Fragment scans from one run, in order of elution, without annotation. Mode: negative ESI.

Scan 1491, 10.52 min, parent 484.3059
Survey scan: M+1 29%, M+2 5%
483.2000/100

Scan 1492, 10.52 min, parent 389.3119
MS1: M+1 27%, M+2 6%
329.2823/100
329.2891/86

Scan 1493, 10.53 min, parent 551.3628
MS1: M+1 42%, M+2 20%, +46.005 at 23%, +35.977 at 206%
533.3517/100
533.4005/5
534.3515/50
535.3510/15

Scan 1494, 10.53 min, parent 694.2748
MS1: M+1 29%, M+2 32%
126.9047/84
329.3047/100

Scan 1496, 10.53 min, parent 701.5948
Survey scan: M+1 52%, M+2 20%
641.5710/100
642.5734/48
643.5746/15

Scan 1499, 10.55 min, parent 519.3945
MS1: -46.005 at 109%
219.0865/5
473.3838/100
474.3871/49
475.3867/9

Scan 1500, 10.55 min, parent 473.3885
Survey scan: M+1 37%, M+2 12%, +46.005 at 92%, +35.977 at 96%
219.0876/11
220.0867/4
387.2745/9
457.3551/7
473.3841/100

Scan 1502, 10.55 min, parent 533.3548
473.3847/100
474.3870/34
475.3849/10
533.3519/6

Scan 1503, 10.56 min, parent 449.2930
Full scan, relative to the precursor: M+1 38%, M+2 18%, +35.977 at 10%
363.1851/100
364.1847/24
365.1847/12
433.2614/79
434.2649/19
435.2610/6

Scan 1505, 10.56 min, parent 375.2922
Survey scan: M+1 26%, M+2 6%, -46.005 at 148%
329.2873/100
359.2111/73

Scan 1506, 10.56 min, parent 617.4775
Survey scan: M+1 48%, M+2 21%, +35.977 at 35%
143.0332/11
363.1850/82
364.1862/30
365.1880/8
531.3721/100
532.3511/10
532.3739/26
533.3724/17
601.4533/79
602.4570/33
603.4515/8
617.4838/30

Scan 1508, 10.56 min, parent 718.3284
312.2905/100
313.2941/19

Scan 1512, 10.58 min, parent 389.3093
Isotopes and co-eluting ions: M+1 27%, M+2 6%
329.2699/27
329.2899/100

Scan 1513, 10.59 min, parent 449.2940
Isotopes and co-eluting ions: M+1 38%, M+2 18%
363.1848/100
364.1879/25
365.1826/7
433.2626/56
434.2642/25
435.2612/5

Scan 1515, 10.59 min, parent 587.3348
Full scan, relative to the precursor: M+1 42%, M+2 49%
112.9863/24
255.2322/31
256.2365/18
533.3523/100
534.3525/24
535.3604/6

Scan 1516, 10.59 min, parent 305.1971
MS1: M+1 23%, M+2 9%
219.0890/100
289.1654/44
305.1962/25

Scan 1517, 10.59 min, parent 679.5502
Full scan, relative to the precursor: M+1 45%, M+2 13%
126.9044/100
365.1785/14
677.4434/27
677.5414/11

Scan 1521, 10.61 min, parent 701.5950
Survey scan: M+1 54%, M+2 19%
641.5718/100
642.5746/44
643.5739/10

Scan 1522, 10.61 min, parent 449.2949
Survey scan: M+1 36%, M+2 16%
363.1847/100
364.1873/26
365.1840/12
433.2610/47
434.2636/14
435.2615/7

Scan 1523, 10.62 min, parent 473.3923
219.0876/90
364.4160/24
387.2770/100
457.3526/82

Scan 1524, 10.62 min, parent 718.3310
312.2915/100
313.2943/22

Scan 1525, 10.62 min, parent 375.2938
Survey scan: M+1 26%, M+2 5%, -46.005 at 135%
329.2871/100

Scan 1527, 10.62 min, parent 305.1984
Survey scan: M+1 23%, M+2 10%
219.0885/100
220.0879/23
289.1671/73
290.1693/22
305.1992/53

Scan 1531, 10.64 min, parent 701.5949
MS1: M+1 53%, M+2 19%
641.5726/100
642.5751/46
643.5759/9

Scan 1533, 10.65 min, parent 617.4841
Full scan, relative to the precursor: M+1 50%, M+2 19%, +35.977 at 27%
126.9022/14
254.1762/10
363.1857/78
364.1842/21
365.1837/17
531.3735/100
532.3785/31
532.5043/10
533.3810/16
601.4509/93
602.4530/38
603.4521/17
617.4805/24

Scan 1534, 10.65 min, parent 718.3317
255.2334/5
312.2906/100
313.2939/22

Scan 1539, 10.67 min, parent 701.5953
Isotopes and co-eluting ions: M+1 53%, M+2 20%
641.5723/100
642.5744/51
643.5735/14

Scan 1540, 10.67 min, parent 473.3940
219.0895/100
237.0985/12
387.2795/32
388.2773/17
457.3559/78
458.3567/18

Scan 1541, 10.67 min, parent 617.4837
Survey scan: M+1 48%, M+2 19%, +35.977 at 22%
126.9048/11
363.1836/72
364.1826/33
365.1896/16
531.3705/100
532.3718/21
533.3817/7
601.4182/9
601.4467/85
602.4567/31
603.4596/12
617.4842/30

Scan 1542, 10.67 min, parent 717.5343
255.2336/5
312.2912/100
313.2949/22

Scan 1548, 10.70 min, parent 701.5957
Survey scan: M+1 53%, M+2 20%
641.5723/100
642.5746/47
643.5762/13

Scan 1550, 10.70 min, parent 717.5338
255.2342/11
312.2909/100
313.2943/24

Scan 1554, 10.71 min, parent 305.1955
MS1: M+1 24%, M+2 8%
126.9058/12
153.0001/14
219.0891/78
289.1673/100
290.1637/32
305.1996/45

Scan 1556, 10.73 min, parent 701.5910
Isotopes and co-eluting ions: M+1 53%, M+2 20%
641.5714/100
642.5740/49
643.5764/13

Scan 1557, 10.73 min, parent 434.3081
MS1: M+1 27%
312.2917/100

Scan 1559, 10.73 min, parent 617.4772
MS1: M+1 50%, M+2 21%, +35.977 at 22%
126.9052/6
141.0184/7
363.1844/100
364.1852/20
531.3734/50
532.3753/33
533.3757/6
538.3503/6
561.3801/6
601.4507/50
602.4526/28
603.4462/11
617.4716/26

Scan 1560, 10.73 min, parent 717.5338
255.2325/9
312.2910/100
313.2818/5
313.2940/17

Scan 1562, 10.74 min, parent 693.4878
126.9055/100

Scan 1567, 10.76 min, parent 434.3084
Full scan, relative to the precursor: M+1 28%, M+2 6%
108.9961/89
139.0210/100
312.2911/61
313.2946/68

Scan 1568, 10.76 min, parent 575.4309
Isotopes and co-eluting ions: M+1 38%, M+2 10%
233.1534/15
277.1433/14
557.4187/85
558.4239/54
575.4280/100

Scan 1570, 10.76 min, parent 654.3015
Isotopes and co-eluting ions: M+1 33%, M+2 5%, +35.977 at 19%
112.9849/65
118.9924/25
139.0216/43
162.9827/47
163.9858/7
189.0200/5
312.2897/100
313.2945/18
372.3066/4
484.3062/14
611.3221/4

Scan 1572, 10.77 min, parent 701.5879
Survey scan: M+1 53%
641.5724/100
642.5750/59
643.5764/14

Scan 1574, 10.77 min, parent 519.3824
387.2766/8
473.3838/100
474.3873/45
475.3826/13

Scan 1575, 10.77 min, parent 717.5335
255.2322/8
312.2904/100
313.2933/17
578.2662/4

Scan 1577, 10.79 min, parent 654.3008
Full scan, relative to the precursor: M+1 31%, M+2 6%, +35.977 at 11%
112.9853/24
118.9925/63
139.0211/20
162.9823/100
312.2903/88
313.2950/24
434.3075/4

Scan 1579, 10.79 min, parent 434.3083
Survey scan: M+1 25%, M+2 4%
129.0557/34
312.2905/100
313.2820/45

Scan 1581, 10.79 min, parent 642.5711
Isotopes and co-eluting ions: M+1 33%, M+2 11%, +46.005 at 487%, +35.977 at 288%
161.0990/10
374.2930/18
642.5720/100

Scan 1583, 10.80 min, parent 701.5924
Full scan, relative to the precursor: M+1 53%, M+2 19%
641.5717/100
642.5750/43
643.5738/10

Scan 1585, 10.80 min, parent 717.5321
255.2328/18
312.2894/100
313.2953/23

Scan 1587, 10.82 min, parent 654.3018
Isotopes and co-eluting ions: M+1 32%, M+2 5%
112.9858/17
118.9927/50
139.0208/5
162.9822/100
312.2905/74
313.2952/7

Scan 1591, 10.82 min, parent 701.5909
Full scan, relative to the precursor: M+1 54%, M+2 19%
641.5721/100
642.5748/51
643.5740/11

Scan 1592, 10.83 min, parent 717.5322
255.2316/11
312.2908/100
313.2952/15
578.2699/5
701.5228/4

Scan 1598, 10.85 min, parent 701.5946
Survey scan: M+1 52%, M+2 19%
641.5721/100
642.5755/53
643.5770/12

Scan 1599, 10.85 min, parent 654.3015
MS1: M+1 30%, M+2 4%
112.9857/14
118.9925/50
139.0211/11
162.9822/100
312.2907/71
313.2939/18
485.3110/5

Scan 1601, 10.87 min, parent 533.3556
473.3844/100
474.3871/38
475.3857/7
533.3514/8

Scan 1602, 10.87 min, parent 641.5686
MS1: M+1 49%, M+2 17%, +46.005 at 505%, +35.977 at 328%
161.0993/20
276.0561/5
561.3848/6
563.3741/5
641.5728/100

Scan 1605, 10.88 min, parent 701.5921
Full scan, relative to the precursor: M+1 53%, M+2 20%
641.5718/100
642.5741/48
643.5724/12

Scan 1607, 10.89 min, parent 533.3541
473.3844/100
474.3872/35
475.3864/6
533.3523/8

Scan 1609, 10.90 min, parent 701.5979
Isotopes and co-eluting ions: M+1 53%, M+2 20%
641.5723/100
642.5747/49
643.5743/13

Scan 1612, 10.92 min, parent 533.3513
473.3839/100
474.3869/32
475.3871/6
533.3514/9

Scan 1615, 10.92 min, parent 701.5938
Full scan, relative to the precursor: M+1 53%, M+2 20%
641.5724/100
642.5743/48
643.5731/13

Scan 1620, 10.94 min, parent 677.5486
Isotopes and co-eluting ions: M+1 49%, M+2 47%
126.9043/100

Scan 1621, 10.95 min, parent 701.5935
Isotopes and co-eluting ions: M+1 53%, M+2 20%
641.5717/100
642.5748/45
643.5739/11

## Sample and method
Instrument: Bruker timsTOF
Study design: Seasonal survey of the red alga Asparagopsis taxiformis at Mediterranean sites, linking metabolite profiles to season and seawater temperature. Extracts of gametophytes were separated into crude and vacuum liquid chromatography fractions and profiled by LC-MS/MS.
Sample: run type: blank
Study: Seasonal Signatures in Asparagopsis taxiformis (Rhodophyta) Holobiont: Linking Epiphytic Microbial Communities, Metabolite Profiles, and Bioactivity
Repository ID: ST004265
